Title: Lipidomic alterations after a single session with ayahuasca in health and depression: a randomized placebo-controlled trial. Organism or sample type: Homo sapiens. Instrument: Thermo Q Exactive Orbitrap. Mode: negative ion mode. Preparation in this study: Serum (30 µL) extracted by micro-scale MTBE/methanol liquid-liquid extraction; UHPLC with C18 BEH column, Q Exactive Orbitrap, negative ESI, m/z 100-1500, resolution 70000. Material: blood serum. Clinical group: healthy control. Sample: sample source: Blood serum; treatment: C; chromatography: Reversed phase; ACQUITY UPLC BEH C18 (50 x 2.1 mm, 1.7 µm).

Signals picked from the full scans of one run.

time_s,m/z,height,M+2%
413,147.9630,1.9e5,-
413,188.0353,1.1e5,-
413,344.9990,1.0e5,-
413,188.9718,7.5e4,-
413,141.0112,2.4e5,-
413,343.1761,8.0e4,-
413,149.0607,7.6e4,-
414,219.9991,8.9e4,-
415,280.2363,7.0e4,-
416,197.9631,1.9e5,-
416,838.5599,1.3e5,-
416,118.0411,1.2e5,-
416,508.3566,9.3e4,-
416,275.0264,8.6e4,-
416,183.0330,7.4e4,-
416,233.9786,7.3e4,-
416,393.9049,1.2e5,-
416,347.8782,9.7e4,-
417,290.9059,1.0e5,-
417,172.1060,7.5e4,-
418,146.9598,1.5e5,-
418,140.9863,9.9e4,-
418,125.0432,8.9e4,-
419,297.2798,1.8e5,-
419,356.9770,8.3e4,-
419,431.2285,8.1e4,-
419,469.3112,7.5e4,-
419,216.9889,1.2e5,-
419,241.1808,8.6e4,-
420,378.9850,9.6e4,-
420,415.2336,7.6e4,-
421,355.9778,4.2e5,-
421,530.3018,1.2e5,-
422,636.3493,4.3e5,-
422,352.9487,7.7e4,-
422,624.2361,1.2e5,-
422,712.3355,1.1e5,-
422,513.3031,9.6e4,-
423,334.8966,2.0e5,-
423,480.3098,1.3e5,-
423,217.0176,9.8e4,-
423,407.2653,7.1e4,-
423,116.0798,7.0e4,-
423,345.1555,6.9e4,-
424,141.0612,1.2e5,-
424,217.0882,1.2e5,-
424,140.9128,1.1e5,-
424,155.1077,1.1e5,-
424,375.2936,9.3e4,-
424,142.0121,8.7e4,-
424,229.1080,7.5e4,-
424,139.0765,7.5e4,-
424,161.0456,7.2e4,-
424,147.0134,6.9e4,-
425,637.3527,1.3e5,-
425,187.1340,1.1e5,-
425,234.9287,7.8e4,-
425,221.9992,6.9e4,-
426,375.1661,8.3e4,-
426,479.3230,8.2e4,-
426,614.9845,6.9e4,-
427,403.3065,2.0e5,-
427,216.9194,1.1e5,-
427,218.9633,7.6e4,-
427,406.9363,7.1e4,-
427,327.2539,7.3e4,-
428,131.0614,8.3e4,-
428,331.1762,7.0e4,-
428,361.1866,6.9e4,-
429,216.9884,1.1e5,-
429,253.1444,8.9e4,-
429,572.8046,7.9e4,-
429,371.1706,7.1e4,-
430,233.9785,7.6e4,-
430,141.0113,2.5e5,-
430,469.3116,8.8e4,-
430,282.2523,7.8e4,-
431,148.9701,2.8e5,-
431,311.2956,8.3e4,-
432,237.9506,9.2e4,-
432,286.9510,8.9e4,-
432,300.2626,7.2e4,-
432,378.9848,7.2e4,-
433,216.9889,1.3e5,-
433,336.9520,9.2e4,-
433,276.9313,7.6e4,-
434,146.9603,1.2e5,-
434,843.5941,1.2e5,-
434,457.9981,7.3e4,-
435,348.8756,1.6e5,-
435,433.9551,8.5e4,-
435,412.9504,8.3e4,-
435,149.0607,7.9e4,-
435,415.2338,7.0e4,-
436,122.0248,8.9e4,-
436,290.9059,7.5e4,-
437,176.9809,7.8e4,-
437,129.0193,7.7e4,-
437,153.0920,7.1e4,-
437,301.1294,6.9e4,-
438,217.0173,1.1e5,-
438,418.9131,8.9e4,-
439,142.9097,8.8e4,-
439,532.9816,8.7e4,-
439,221.0667,8.5e4,-
439,131.0614,7.9e4,-
439,146.9599,1.3e5,-
439,327.2541,7.1e4,-
440,597.2176,1.2e5,-
440,171.0663,7.4e4,-
440,424.8564,7.2e4,-
441,146.9719,1.4e5,-
441,168.0302,9.2e4,-
441,336.8938,9.1e4,-
442,364.9280,9.0e4,-
442,543.2300,7.9e4,-
442,221.9994,7.9e4,-
442,139.0070,7.0e4,-
444,193.0871,7.4e4,-
444,476.9851,7.3e4,-
444,165.0408,8.3e4,-
444,255.9606,8.1e4,-
444,183.0047,7.5e4,-
444,301.1656,7.1e4,-
444,415.2340,6.9e4,-
445,255.1238,9.7e4,-
446,141.0113,2.5e5,-
446,298.1565,1.1e5,-
446,431.2284,1.1e5,-
446,171.0200,9.5e4,-
446,539.3461,9.1e4,-
446,127.9966,7.7e4,-
446,300.2625,7.3e4,-
447,280.9741,3.6e5,-
447,125.9002,1.1e5,-
447,465.2797,1.1e5,-
447,229.0447,1.0e5,-
447,301.0777,9.0e4,-
447,405.2736,8.3e4,-
447,282.9712,1.8e5,-
447,178.9631,1.1e5,-
447,389.1820,1.0e5,-
447,327.2544,7.8e4,-
447,490.8731,7.4e4,-
447,172.1060,7.1e4,-
448,104.3319,1.6e5,-
448,245.1029,1.1e5,-
448,141.0557,9.2e4,-
448,285.2073,8.6e4,-
448,173.0454,8.4e4,-
448,669.2954,8.1e4,-
449,491.2442,3.9e5,-
449,417.5548,2.5e5,-
449,400.3063,1.9e5,-
449,265.1480,1.7e5,-
449,339.2905,1.5e5,-
449,201.0768,1.2e5,-
449,141.0243,1.2e5,-
449,430.9916,1.1e5,-
449,542.3002,1.1e5,-
449,141.0626,1.0e5,-
449,163.0401,1.0e5,-
449,259.1188,9.8e4,-
449,435.8616,9.5e4,-
449,407.2832,9.5e4,-
449,231.0872,9.1e4,-
449,209.0044,8.7e4,-
449,445.2422,8.1e4,-
449,341.1963,8.0e4,-
449,209.0670,7.9e4,-
449,194.9279,7.0e4,-
450,250.9815,4.8e5,-
450,591.2799,3.7e5,55
450,490.2496,3.3e5,-
450,445.2567,2.8e5,-
450,513.3026,2.4e5,48
450,252.9786,2.0e5,-
450,134.8652,1.8e5,-
450,689.5574,1.4e5,-
450,157.0505,1.3e5,-
450,318.0367,1.2e5,-
450,497.3157,1.2e5,-
450,173.0819,1.1e5,-
450,233.9787,1.1e5,-
450,155.0050,9.8e4,-
450,249.1496,8.7e4,-
450,126.9872,8.6e4,-
450,127.0764,8.3e4,-
450,111.0200,7.6e4,-
450,197.0819,7.1e4,-
450,104.4570,6.9e4,-
450,141.0111,2.5e5,-
450,531.2839,1.8e5,-
450,639.2642,1.1e5,-
450,283.1917,1.0e5,-
450,161.0455,9.6e4,-
450,116.9286,9.0e4,-
450,391.3164,8.3e4,-
450,213.1135,8.3e4,-
450,229.1443,8.0e4,-
450,185.0277,7.8e4,-
450,159.9755,7.7e4,-
450,227.0926,7.7e4,-
451,510.3285,1.3e5,-
451,141.0616,1.2e5,-
451,217.0884,1.2e5,-
451,100.9336,1.1e5,-
451,430.8354,1.0e5,-
451,216.0044,1.0e5,-
451,224.9930,1.0e5,-
451,110.0851,8.3e4,-
451,142.9097,7.8e4,-
451,169.1234,7.0e4,-
451,371.1705,6.9e4,-
452,234.9758,8.7e4,-
452,471.2640,7.9e4,-
452,168.0301,7.8e4,-
452,280.2362,7.0e4,-
453,140.9732,1.1e5,-
453,117.0558,9.4e4,-
453,290.9059,9.1e4,-
453,418.9128,9.0e4,-
453,145.0869,8.7e4,-
453,140.9863,8.4e4,-
453,171.0663,8.5e4,-
454,125.9000,9.5e4,-
455,838.5597,8.4e4,-
455,123.0563,7.1e4,-
455,256.9194,9.1e4,-
455,155.1077,7.6e4,-
455,225.1494,7.3e4,-
455,259.1551,7.3e4,-
455,255.1235,7.2e4,-
455,234.9286,7.0e4,-
456,424.8567,8.3e4,-
456,214.1894,7.0e4,-
458,217.0176,1.0e5,-
458,433.9552,8.9e4,-
458,121.9441,3.4e5,-
458,373.8976,1.6e5,-
458,467.2862,1.2e5,-
458,197.9632,1.2e5,-
458,289.9087,1.1e5,-
458,116.0798,7.5e4,-
458,230.0280,7.0e4,-
459,188.8975,1.4e5,-
459,146.9603,9.0e4,-
460,209.9690,4.2e5,-
461,146.9599,1.1e5,-
461,301.0108,7.8e4,-
461,153.0921,6.9e4,-
461,336.8937,9.0e4,-
462,142.0121,6.9e4,-
463,148.9701,2.2e5,-
463,371.8683,1.3e5,-
463,385.9706,1.0e5,-
464,293.8911,2.3e5,-
464,241.1809,1.2e5,-
464,396.1461,1.0e5,-
464,282.2522,8.4e4,-
464,469.8851,1.1e5,-
464,213.0770,7.2e4,-
464,233.9786,7.0e4,-
465,229.1444,8.7e4,-
465,512.8383,8.1e4,-
465,194.9400,7.7e4,-
465,172.1061,7.2e4,-
465,465.5755,6.9e4,-
466,549.2588,7.3e4,-
466,412.8741,7.3e4,-
467,275.0262,7.7e4,-
467,251.1481,7.7e4,-
467,364.9283,7.3e4,-
467,393.9047,1.2e5,-
467,301.1294,9.0e4,-
467,442.8663,8.1e4,-
467,123.0565,6.9e4,-
468,465.0419,8.7e4,-
468,197.1183,8.1e4,-
469,129.0194,9.0e4,-
469,334.9928,8.6e4,-
469,173.0455,8.6e4,-
469,805.4400,8.5e4,-
469,410.1626,8.1e4,-
469,339.3272,7.1e4,-
470,333.1556,7.1e4,-
470,572.8048,1.0e5,-
470,236.9530,9.1e4,-
470,406.9362,7.7e4,-
470,542.3189,7.6e4,-
471,580.3624,1.9e5,-
471,146.9599,1.0e5,-
472,355.9778,3.6e5,-
472,365.8887,1.1e5,-
472,229.1081,9.9e4,-
472,141.0626,9.7e4,-
472,407.1871,9.1e4,-
472,465.5803,8.7e4,-
472,182.9886,8.7e4,-
472,301.1657,8.2e4,-
472,330.9561,1.1e5,-
472,331.1763,8.8e4,-
472,149.0608,8.4e4,-
472,336.8937,7.5e4,-
473,188.0353,1.3e5,-
473,332.8839,9.3e4,-
474,217.0136,1.6e5,-
474,375.2027,9.0e4,-
474,415.1976,7.8e4,-
474,534.8214,7.5e4,-
474,319.0338,7.5e4,-
475,202.0295,1.6e5,-
475,341.1964,9.3e4,-
475,225.1134,9.7e4,-
475,381.0334,7.0e4,-
475,231.0874,6.9e4,-
476,300.2626,1.6e5,-
476,246.9942,1.2e5,-
476,116.9286,1.0e5,-
476,171.0200,1.0e5,-
476,270.8985,9.6e4,-
476,142.0121,9.5e4,-
476,213.0771,9.3e4,-
477,494.8275,9.6e4,-
477,259.1553,7.0e4,-
478,130.9922,1.6e5,-
478,141.0533,1.2e5,-
478,213.0154,1.0e5,-
478,846.6149,7.6e4,-
478,466.3443,1.4e5,-
478,275.0263,1.2e5,-
478,382.0120,9.9e4,-
478,545.2838,9.5e4,-
479,567.2244,2.3e5,-
479,122.0329,1.1e5,-
479,301.0777,9.2e4,-
479,471.2624,8.5e4,-
480,375.8943,1.2e5,-
480,163.0401,1.1e5,-
480,343.1760,1.0e5,-
480,452.0726,9.3e4,-
480,331.1764,9.0e4,-
480,478.9341,8.6e4,-
480,475.2539,8.1e4,-
481,300.0809,1.4e5,-
481,540.3467,9.0e4,-
481,289.9087,8.8e4,-
481,223.0276,7.1e4,-
481,305.1607,6.9e4,-
481,379.2522,2.6e5,-
481,202.0295,1.4e5,-
481,431.2281,1.1e5,-
481,182.9886,9.1e4,-
481,661.5495,8.1e4,-
481,333.1555,7.9e4,-
481,229.0447,7.4e4,-
482,844.6085,4.5e5,-
482,449.0990,1.0e5,-
482,588.3074,9.3e4,-
482,407.1868,8.9e4,-
482,231.0875,7.6e4,-
483,569.2223,1.5e5,-
483,125.0432,9.0e4,-
484,465.0462,2.1e5,-
484,186.1135,1.2e5,-
484,249.1497,1.0e5,-
484,283.1552,9.5e4,-
484,485.2131,9.0e4,-
484,241.1446,1.5e5,-
484,141.0614,1.3e5,-
484,316.9242,8.3e4,-
485,465.2631,3.2e5,-
485,843.5923,3.1e5,-
485,256.9461,1.1e5,-
485,229.1080,1.1e5,-
485,390.9145,1.0e5,-
486,297.2800,2.7e5,-
486,561.2870,1.4e5,-
486,158.9888,9.2e4,-
486,140.9129,8.2e4,-
487,183.0331,1.2e5,-
487,389.1818,1.1e5,-
487,302.9991,1.0e5,-
487,457.2446,8.7e4,-
487,141.0920,1.4e5,-
487,415.2333,1.4e5,-
487,197.9632,1.1e5,-
487,358.9459,9.5e4,-
488,253.2174,2.6e5,-
488,445.2430,1.4e5,-
488,169.0170,1.2e5,-
488,217.1081,1.2e5,-
488,300.2626,1.1e5,-
488,529.2689,1.1e5,-
488,598.2194,1.1e5,-
488,397.3316,1.1e5,-
489,763.5879,2.7e5,-
489,361.1868,9.9e4,-
489,495.4421,7.7e4,-
489,371.2079,7.2e4,-
